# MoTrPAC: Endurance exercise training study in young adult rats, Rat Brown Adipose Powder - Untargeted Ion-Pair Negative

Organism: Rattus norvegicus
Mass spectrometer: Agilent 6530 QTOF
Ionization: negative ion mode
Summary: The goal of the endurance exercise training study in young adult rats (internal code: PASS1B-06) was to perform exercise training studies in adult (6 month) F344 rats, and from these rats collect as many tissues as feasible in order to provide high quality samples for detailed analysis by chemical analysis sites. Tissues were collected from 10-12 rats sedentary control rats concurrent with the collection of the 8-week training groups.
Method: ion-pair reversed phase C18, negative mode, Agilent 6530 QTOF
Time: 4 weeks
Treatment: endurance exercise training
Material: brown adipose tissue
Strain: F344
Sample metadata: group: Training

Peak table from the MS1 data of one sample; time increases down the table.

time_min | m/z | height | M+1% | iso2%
2.61 | 511.952 | 3.2e3 | - | -
2.61 | 720.975 | 2.4e3 | - | -
2.61 | 734.927 | 2.4e3 | - | -
2.61 | 610.908 | 2.2e3 | - | -
2.62 | 392.965 | 7.9e3 | - | -
2.62 | 422.999 | 5.7e3 | - | -
2.62 | 498.983 | 5.7e3 | - | -
2.62 | 400.979 | 4.3e3 | - | -
2.62 | 416.978 | 4.3e3 | - | -
2.62 | 505.001 | 4.1e3 | - | -
2.62 | 576.940 | 3.6e3 | 44 | -
2.62 | 387.027 | 3.3e3 | - | -
2.62 | 616.927 | 3.2e3 | - | -
2.62 | 529.922 | 3.1e3 | - | -
2.62 | 632.956 | 2.8e3 | - | -
2.62 | 374.926 | 2.6e3 | - | -
2.62 | 472.865 | 2.6e3 | - | -
2.62 | 680.962 | 2.5e3 | - | -
2.62 | 436.951 | 2.5e3 | - | -
2.62 | 390.862 | 2.4e3 | - | -
2.62 | 481.988 | 2.3e3 | - | -
2.62 | 370.920 | 2.3e3 | - | -
2.64 | 398.982 | 9.6e3 | - | -
2.64 | 296.900 | 3.9e3 | - | -
2.64 | 510.934 | 3.4e3 | - | -
2.64 | 492.944 | 3.3e3 | - | -
2.64 | 532.924 | 3.3e3 | 34 | 90
2.64 | 378.905 | 3.0e3 | - | -
2.64 | 650.926 | 2.7e3 | - | -
2.64 | 210.923 | 2.6e3 | - | -
2.64 | 552.885 | 2.5e3 | - | -
2.64 | 614.922 | 2.5e3 | - | -
2.66 | 476.964 | 4.8e3 | - | -
2.66 | 291.989 | 4.0e3 | - | -
2.66 | 340.995 | 4.0e3 | - | -
2.66 | 562.984 | 3.9e3 | - | -
2.66 | 318.975 | 3.4e3 | - | -
2.66 | 435.965 | 2.7e3 | - | -
2.66 | 732.934 | 2.7e3 | - | -
2.66 | 614.984 | 2.4e3 | - | -
2.67 | 440.970 | 2.5e3 | - | -
2.67 | 234.866 | 2.3e3 | - | -
2.69 | 450.922 | 2.3e3 | - | -
2.69 | 370.924 | 2.2e3 | - | -
2.71 | 352.947 | 2.7e3 | - | -
2.71 | 514.955 | 2.2e3 | - | -
2.71 | 452.920 | 2.1e3 | - | -
2.71 | 270.943 | 2.1e3 | - | -
2.72 | 217.854 | 4.5e3 | - | -
2.72 | 218.007 | 2.9e3 | - | -
2.97 | 129.061 | 7.0e3 | - | -
2.99 | 305.023 | 5.3e3 | 19 | 37
3.02 | 287.050 | 3.0e3 | - | -
3.02 | 327.005 | 2.4e3 | - | -
3.02 | 211.064 | 2.2e3 | - | -
3.07 | 276.942 | 4.1e3 | - | -
3.09 | 387.117 | 6.1e3 | 19 | -
3.11 | 212.913 | 2.2e3 | - | -
3.12 | 376.919 | 2.3e3 | - | -
3.14 | 358.944 | 2.8e3 | - | -
3.16 | 358.948 | 3.0e3 | - | -
3.16 | 370.914 | 2.1e3 | - | -
3.19 | 616.925 | 2.3e3 | - | -
3.21 | 494.933 | 2.4e3 | - | -
3.22 | 296.096 | 2.4e3 | - | -
3.22 | 458.923 | 2.1e3 | - | -
3.24 | 440.964 | 2.8e3 | - | -
3.24 | 552.883 | 2.4e3 | - | -
3.26 | 368.923 | 3.3e3 | - | -
3.26 | 223.020 | 2.1e3 | - | -
3.27 | 574.949 | 2.8e3 | - | -
3.27 | 492.946 | 2.7e3 | - | -
3.27 | 314.873 | 2.5e3 | - | -
3.29 | 534.919 | 2.9e3 | - | -
3.29 | 558.956 | 2.5e3 | - | -
3.29 | 472.864 | 2.2e3 | - | -
3.31 | 447.921 | 3.1e3 | - | -
3.31 | 576.938 | 2.7e3 | - | -
3.32 | 505.000 | 3.0e3 | - | -
3.34 | 516.955 | 5.0e3 | - | -
3.34 | 498.983 | 4.3e3 | - | -
3.35 | 598.957 | 3.6e3 | - | -
3.35 | 522.969 | 2.2e3 | - | -
3.37 | 234.865 | 3.1e3 | - | -
3.37 | 510.935 | 2.7e3 | - | -
3.37 | 494.937 | 2.4e3 | - | -
3.39 | 412.934 | 2.9e3 | - | -
3.42 | 296.901 | 2.5e3 | - | -
3.45 | 436.948 | 2.4e3 | - | -
3.50 | 435.965 | 2.9e3 | - | -
3.52 | 434.951 | 4.7e3 | - | -
3.52 | 511.951 | 2.8e3 | - | -
3.54 | 189.958 | 3.1e3 | - | -
3.54 | 616.932 | 2.7e3 | - | -
3.55 | 340.995 | 5.1e3 | - | -
3.55 | 422.998 | 4.9e3 | - | -
3.55 | 534.927 | 2.5e3 | - | -
3.55 | 352.947 | 2.4e3 | - | -
3.57 | 347.946 | 3.2e3 | - | -
3.57 | 440.968 | 2.7e3 | - | -
3.57 | 574.953 | 2.7e3 | - | -
3.57 | 580.985 | 2.5e3 | - | -
3.57 | 593.951 | 2.3e3 | - | -
3.59 | 416.979 | 3.9e3 | - | -
3.59 | 334.977 | 3.3e3 | - | -
3.59 | 518.954 | 2.2e3 | - | -
3.60 | 425.063 | 5.3e3 | 22 | -
3.60 | 535.155 | 4.2e3 | 18 | -
3.60 | 429.950 | 3.7e3 | - | -
3.60 | 431.081 | 2.6e3 | - | -
3.60 | 176.989 | 2.6e3 | - | -
3.62 | 349.077 | 6.5e3 | - | -
3.62 | 267.935 | 4.6e3 | - | -
3.62 | 383.014 | 3.5e3 | - | -
3.62 | 529.923 | 3.3e3 | - | -
3.62 | 440.028 | 3.1e3 | - | -
3.62 | 406.992 | 2.9e3 | - | -
3.62 | 507.067 | 2.6e3 | - | -
3.62 | 114.935 | 2.6e3 | - | -
3.62 | 465.018 | 2.5e3 | - | -
3.62 | 445.032 | 2.4e3 | - | -
3.64 | 291.989 | 7.5e3 | 15 | -
3.64 | 443.036 | 5.2e3 | - | -
3.64 | 365.919 | 4.1e3 | - | -
3.64 | 118.926 | 3.5e3 | - | -
3.65 | 249.978 | 6.3e3 | - | -
3.65 | 385.011 | 3.1e3 | - | -
3.65 | 134.895 | 2.2e3 | - | -
3.67 | 436.109 | 2.8e3 | - | -
3.69 | 522.063 | 3.7e3 | - | -
3.69 | 261.988 | 2.9e3 | - | -
3.69 | 244.015 | 2.8e3 | - | -
3.69 | 359.045 | 2.6e3 | - | -
3.70 | 500.081 | 3.5e3 | - | -
3.70 | 534.019 | 2.2e3 | - | -
3.70 | 320.098 | 2.2e3 | - | -
3.70 | 538.031 | 2.1e3 | - | -
3.72 | 346.011 | 8.5e3 | - | -
3.72 | 201.981 | 5.4e3 | 17 | -
3.72 | 366.999 | 3.6e3 | - | -
3.72 | 347.017 | 3.4e3 | - | -
3.72 | 350.021 | 2.2e3 | - | -
3.74 | 215.961 | 9.4e3 | 19 | -
3.74 | 132.924 | 7.2e3 | - | -
3.74 | 102.056 | 3.8e3 | - | -
3.74 | 128.035 | 2.3e3 | - | -
3.74 | 98.025 | 2.1e3 | - | -
3.75 | 115.921 | 6.6e3 | - | -
3.75 | 227.961 | 3.8e3 | - | -
3.75 | 478.099 | 2.8e3 | - | -
3.75 | 100.934 | 2.8e3 | - | -
3.77 | 966.001 | 6.4e3 | - | -
3.77 | 957.969 | 3.2e3 | - | -
3.77 | 678.063 | 2.2e3 | - | -
3.79 | 349.019 | 1.1e4 | - | -
3.79 | 1079.941 | 8.6e3 | 32 | -
3.79 | 955.973 | 6.3e3 | - | -
3.79 | 515.045 | 5.4e3 | - | -
3.79 | 351.016 | 3.8e3 | - | -
3.79 | 516.046 | 3.1e3 | - | -
3.80 | 353.028 | 6.2e3 | 25 | -
3.80 | 168.028 | 5.4e3 | - | -
3.80 | 371.001 | 4.2e3 | - | -
3.80 | 258.980 | 3.2e3 | - | -
3.80 | 540.034 | 2.8e3 | - | -
3.80 | 214.988 | 2.4e3 | - | -
3.80 | 700.045 | 2.2e3 | - | -
3.80 | 707.060 | 2.2e3 | - | -
3.80 | 722.026 | 2.2e3 | 66 | 34
3.82 | 414.127 | 6.1e3 | 23 | -
3.82 | 261.987 | 3.0e3 | - | -
3.82 | 244.014 | 2.5e3 | - | -
3.84 | 436.109 | 3.3e3 | - | -
3.84 | 326.017 | 2.3e3 | - | -
3.85 | 385.008 | 2.6e3 | - | -
3.85 | 425.062 | 2.2e3 | - | -
3.85 | 501.977 | 2.1e3 | - | -
3.87 | 349.077 | 3.3e3 | - | -
3.87 | 114.935 | 3.2e3 | - | -
3.87 | 443.034 | 2.9e3 | - | -
3.87 | 134.895 | 2.9e3 | - | -
3.90 | 498.979 | 2.9e3 | - | -
3.90 | 199.851 | 2.3e3 | - | -
3.92 | 59.015 | 2.9e3 | - | -
3.92 | 580.980 | 2.3e3 | - | -
3.94 | 598.958 | 2.8e3 | - | -
3.94 | 482.984 | 2.7e3 | - | -
3.94 | 534.923 | 2.6e3 | - | -
3.95 | 505.000 | 3.0e3 | - | -
3.97 | 130.944 | 5.9e3 | - | -
3.97 | 474.968 | 5.8e3 | - | -
3.97 | 434.950 | 3.5e3 | - | -
3.97 | 518.956 | 2.1e3 | - | -
3.97 | 352.948 | 2.1e3 | - | -
3.99 | 498.983 | 4.2e3 | - | -
3.99 | 552.886 | 2.5e3 | - | -
3.99 | 605.911 | 2.4e3 | - | -
3.99 | 367.917 | 2.2e3 | - | -
3.99 | 616.925 | 2.1e3 | - | -
4.00 | 299.006 | 9.7e3 | - | -
4.00 | 216.854 | 5.9e3 | - | -
4.00 | 368.923 | 2.7e3 | - | -
4.00 | 497.982 | 2.3e3 | - | -
4.02 | 529.924 | 5.2e3 | - | -
4.02 | 232.976 | 2.8e3 | - | -
4.02 | 510.935 | 2.4e3 | - | -
4.02 | 353.963 | 2.1e3 | - | -
4.04 | 516.955 | 4.3e3 | - | -
4.04 | 556.971 | 4.2e3 | - | -
4.04 | 394.961 | 3.2e3 | - | -
4.04 | 492.944 | 3.0e3 | - | -
4.04 | 118.926 | 2.9e3 | - | -
4.04 | 400.981 | 2.7e3 | - | -
4.04 | 638.973 | 2.2e3 | - | -
4.05 | 381.010 | 6.5e3 | 17 | -
4.05 | 456.995 | 4.3e3 | - | -
4.05 | 416.979 | 4.1e3 | - | -
4.05 | 318.976 | 2.4e3 | - | -
4.05 | 296.901 | 2.2e3 | - | -
4.05 | 656.952 | 2.2e3 | - | -
4.07 | 236.972 | 6.9e3 | 16 | -
4.07 | 392.965 | 6.7e3 | - | -
4.07 | 574.945 | 3.5e3 | 37 | 85
4.07 | 412.933 | 2.3e3 | - | -
4.07 | 431.944 | 2.2e3 | - | -
4.07 | 611.924 | 2.1e3 | - | -
4.07 | 314.873 | 2.1e3 | - | -
4.09 | 494.939 | 2.4e3 | - | -
4.10 | 316.979 | 5.6e3 | - | -
4.10 | 267.935 | 5.3e3 | 23 | -
4.10 | 480.985 | 4.4e3 | - | -
4.10 | 511.952 | 4.4e3 | - | -
4.10 | 334.977 | 2.5e3 | - | -
4.12 | 398.982 | 6.2e3 | - | -
4.12 | 410.939 | 3.1e3 | - | -
4.12 | 531.920 | 2.8e3 | - | -
4.12 | 289.883 | 2.7e3 | - | -
4.12 | 390.860 | 2.1e3 | - | -
4.14 | 374.993 | 6.6e3 | - | -
4.14 | 440.969 | 2.1e3 | - | -
4.14 | 450.925 | 2.1e3 | - | -
4.15 | 463.012 | 3.5e3 | - | -
4.15 | 574.951 | 3.1e3 | - | -
4.15 | 476.963 | 2.6e3 | - | -
4.15 | 455.995 | 2.4e3 | - | -
4.15 | 532.921 | 2.3e3 | - | -
4.17 | 429.949 | 5.2e3 | - | -
4.17 | 435.966 | 3.2e3 | - | -
4.17 | 593.951 | 2.4e3 | - | -
4.19 | 347.946 | 4.7e3 | - | -
4.19 | 422.997 | 4.4e3 | - | -
4.19 | 159.941 | 2.4e3 | - | -
4.19 | 538.998 | 2.4e3 | - | -
4.20 | 232.870 | 4.8e3 | - | -
4.20 | 447.921 | 4.8e3 | - | -
4.20 | 340.994 | 3.9e3 | - | -
4.20 | 580.987 | 2.6e3 | - | -
4.20 | 558.966 | 2.4e3 | - | -
4.20 | 449.916 | 2.4e3 | - | -
4.25 | 124.008 | 3.1e3 | - | -
4.25 | 282.085 | 2.8e3 | - | -
4.29 | 229.999 | 4.4e3 | - | -
4.29 | 247.972 | 3.0e3 | - | -
4.30 | 132.030 | 1.1e4 | - | -
4.30 | 231.956 | 7.2e3 | - | -
4.30 | 115.921 | 3.5e3 | - | -
4.30 | 244.963 | 2.9e3 | - | -
4.30 | 309.031 | 2.7e3 | - | -
4.30 | 458.035 | 2.5e3 | - | -
4.30 | 143.976 | 2.4e3 | - | -
4.30 | 480.946 | 2.2e3 | - | -
4.30 | 324.999 | 2.1e3 | - | -
4.30 | 291.064 | 2.1e3 | - | -
4.32 | 317.980 | 8.7e3 | 27 | -
4.32 | 436.053 | 6.3e3 | 14 | -
4.32 | 320.987 | 4.5e3 | 28 | 29
4.32 | 200.973 | 3.6e3 | - | -
4.32 | 472.999 | 2.5e3 | 41 | -
4.34 | 303.015 | 6.3e3 | - | -
4.34 | 442.069 | 2.9e3 | - | -
4.34 | 386.987 | 2.7e3 | - | -
4.34 | 146.939 | 2.3e3 | - | -
4.34 | 402.941 | 2.1e3 | - | -
4.37 | 266.946 | 9.7e3 | - | -
4.39 | 342.982 | 3.2e3 | - | -
4.39 | 124.014 | 2.2e3 | - | -
4.40 | 335.050 | 6.0e3 | - | -
4.40 | 166.013 | 2.6e3 | - | -
4.42 | 197.032 | 1.1e4 | - | -
4.44 | 373.026 | 2.5e3 | - | -
4.44 | 364.965 | 2.4e3 | - | -
4.49 | 365.136 | 4.7e3 | 25 | -
4.49 | 474.968 | 4.6e3 | - | -
4.50 | 340.997 | 2.8e3 | - | -
4.50 | 416.980 | 2.7e3 | - | -
4.50 | 538.997 | 2.1e3 | - | -
4.52 | 504.999 | 2.4e3 | - | -
4.52 | 368.921 | 2.1e3 | - | -
4.54 | 381.009 | 4.7e3 | - | -
4.54 | 423.000 | 3.3e3 | - | -
4.54 | 456.996 | 2.7e3 | - | -
4.54 | 482.981 | 2.6e3 | - | -
4.54 | 510.935 | 2.3e3 | - | -
4.54 | 412.936 | 2.2e3 | - | -
4.55 | 316.979 | 4.7e3 | - | -
4.55 | 556.970 | 3.7e3 | - | -
4.55 | 574.948 | 2.9e3 | - | -
4.55 | 492.943 | 2.5e3 | - | -
4.57 | 392.965 | 5.3e3 | - | -
4.57 | 511.952 | 3.9e3 | - | -
4.57 | 498.983 | 3.2e3 | - | -
4.57 | 611.924 | 2.3e3 | - | -
4.57 | 531.979 | 2.2e3 | - | -
4.57 | 440.970 | 2.1e3 | - | -
4.59 | 531.918 | 2.7e3 | - | -
4.59 | 463.012 | 2.7e3 | - | -
4.59 | 605.911 | 2.4e3 | - | -
4.59 | 576.938 | 2.4e3 | - | -
4.60 | 232.869 | 4.2e3 | - | -
4.60 | 435.966 | 3.9e3 | - | -
4.60 | 480.985 | 3.4e3 | 31 | -
4.60 | 516.955 | 3.3e3 | - | -
4.60 | 400.979 | 2.2e3 | - | -
4.62 | 374.992 | 5.3e3 | - | -
4.62 | 529.925 | 5.1e3 | - | -
4.67 | 552.975 | 2.6e3 | - | -
4.69 | 322.061 | 9.9e3 | - | -
4.69 | 337.026 | 7.2e3 | - | -
4.69 | 442.083 | 5.4e3 | - | -
4.69 | 427.119 | 4.7e3 | - | -
4.69 | 486.067 | 3.8e3 | - | -
4.69 | 504.040 | 3.6e3 | - | -
4.69 | 173.102 | 3.6e3 | - | -
4.69 | 372.993 | 3.6e3 | - | -
4.69 | 580.024 | 2.9e3 | - | -
4.69 | 360.163 | 2.8e3 | - | -
4.69 | 443.088 | 2.8e3 | - | -
4.69 | 436.149 | 2.5e3 | - | -
4.69 | 342.029 | 2.4e3 | - | -
4.69 | 346.055 | 2.3e3 | - | -
4.69 | 518.151 | 2.2e3 | - | -
4.69 | 609.098 | 2.2e3 | - | -
4.70 | 246.075 | 7.5e3 | - | -
4.70 | 351.132 | 6.7e3 | 22 | -
4.70 | 404.063 | 6.6e3 | 20 | -
4.70 | 500.004 | 4.4e3 | - | -
4.70 | 422.037 | 4.1e3 | 21 | 62
4.70 | 509.122 | 3.4e3 | - | -
4.70 | 173.962 | 3.3e3 | - | -
4.70 | 445.091 | 3.2e3 | - | -
4.70 | 419.029 | 3.2e3 | 43 | -
4.70 | 527.094 | 2.8e3 | - | -
4.70 | 338.030 | 2.8e3 | - | -
4.70 | 337.927 | 2.7e3 | - | -
4.70 | 103.921 | 2.5e3 | - | -
4.70 | 328.078 | 2.2e3 | - | -
4.70 | 451.112 | 2.2e3 | - | -
4.70 | 280.012 | 2.1e3 | - | -
4.72 | 340.034 | 5.8e3 | - | -
4.72 | 124.008 | 2.9e3 | - | -
4.72 | 498.020 | 2.8e3 | - | -
4.72 | 634.978 | 2.3e3 | - | -
4.72 | 501.025 | 2.3e3 | - | -
4.74 | 476.957 | 2.1e3 | - | -
4.74 | 577.016 | 2.1e3 | - | -
4.79 | 318.976 | 2.6e3 | - | -
4.79 | 476.963 | 2.5e3 | - | -
4.84 | 449.917 | 2.9e3 | - | -
4.84 | 349.939 | 2.2e3 | - | -
4.87 | 611.923 | 2.4e3 | - | -
4.89 | 523.908 | 2.2e3 | - | -
4.92 | 412.934 | 2.9e3 | - | -
4.92 | 394.961 | 2.5e3 | - | -
4.93 | 383.114 | 4.3e3 | 29 | -
4.95 | 975.207 | 7.5e3 | 31 | -
4.95 | 585.072 | 2.5e3 | - | -
4.97 | 569.103 | 1.1e4 | 21 | -
4.97 | 447.922 | 6.3e3 | - | -
4.97 | 645.089 | 4.9e3 | 23 | -
4.97 | 603.041 | 4.3e3 | - | -
4.97 | 660.054 | 3.0e3 | - | -
4.97 | 286.060 | 2.8e3 | - | -
4.97 | 494.937 | 2.2e3 | - | -
4.97 | 601.038 | 2.1e3 | - | -
4.98 | 627.018 | 3.8e3 | 38 | -
4.98 | 997.190 | 3.4e3 | 44 | -
4.98 | 368.923 | 2.7e3 | - | -
4.98 | 370.922 | 2.2e3 | - | -
4.98 | 533.106 | 2.1e3 | - | -
5.00 | 398.982 | 5.1e3 | - | -
5.00 | 410.939 | 3.6e3 | - | -
5.00 | 657.948 | 2.3e3 | - | -
5.00 | 209.964 | 2.1e3 | - | -
5.02 | 365.919 | 9.9e3 | - | -
5.02 | 189.957 | 6.0e3 | - | -
5.02 | 159.941 | 3.2e3 | - | -
5.03 | 289.883 | 3.3e3 | - | -
5.03 | 199.851 | 2.4e3 | - | -
5.03 | 334.977 | 2.2e3 | - | -
5.05 | 347.947 | 5.8e3 | - | -
